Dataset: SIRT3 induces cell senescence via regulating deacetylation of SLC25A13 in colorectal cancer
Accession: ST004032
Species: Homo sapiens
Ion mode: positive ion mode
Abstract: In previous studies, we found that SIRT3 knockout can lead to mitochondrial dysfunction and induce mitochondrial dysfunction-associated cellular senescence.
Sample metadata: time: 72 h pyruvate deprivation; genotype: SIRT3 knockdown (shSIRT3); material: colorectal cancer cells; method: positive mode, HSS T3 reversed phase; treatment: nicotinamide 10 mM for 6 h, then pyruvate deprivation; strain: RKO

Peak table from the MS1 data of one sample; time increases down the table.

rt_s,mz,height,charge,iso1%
613,599.3120,8.7e5,-,-
613,583.5137,8.3e5,-,-
613,391.2820,6.0e5,-,-
613,659.8978,4.2e5,-,-
614,275.2699,2.9e6,-,-
614,528.2347,2.3e6,1,29
614,96.8411,1.5e6,-,-
614,88.0217,1.2e6,-,-
614,301.2830,1.1e6,-,-
614,260.1670,9.0e5,-,-
614,378.3193,5.7e5,-,-
614,159.0644,5.6e5,-,-
614,180.0303,4.8e5,-,-
614,766.5347,4.5e5,-,-
615,466.1982,3.7e6,1,32
615,714.5549,8.1e5,3,84
615,310.1694,7.2e5,-,-
615,313.0878,6.2e5,-,-
615,212.2362,5.7e5,-,-
615,97.0648,5.6e5,-,-
615,140.0699,5.2e5,-,-
615,231.2444,3.8e5,-,-
616,334.2932,3.7e6,1,20
616,362.3243,2.6e6,-,-
616,604.3226,8.0e5,-,-
616,406.3504,5.0e5,-,-
616,403.2278,3.9e5,-,-
617,182.1167,1.5e6,-,-
617,228.1218,1.3e6,-,-
617,152.0560,6.4e5,-,-
617,242.2459,4.6e5,-,-
617,239.1476,3.9e5,-,-
617,186.2207,5.3e6,1,16
618,80.0498,5.0e6,-,-
618,265.0957,1.4e6,-,-
618,316.2828,1.3e6,-,-
619,839.2557,1.4e6,-,-
619,1048.8198,9.9e5,2,109
619,840.0579,6.1e5,-,-
619,839.0553,6.0e5,-,-
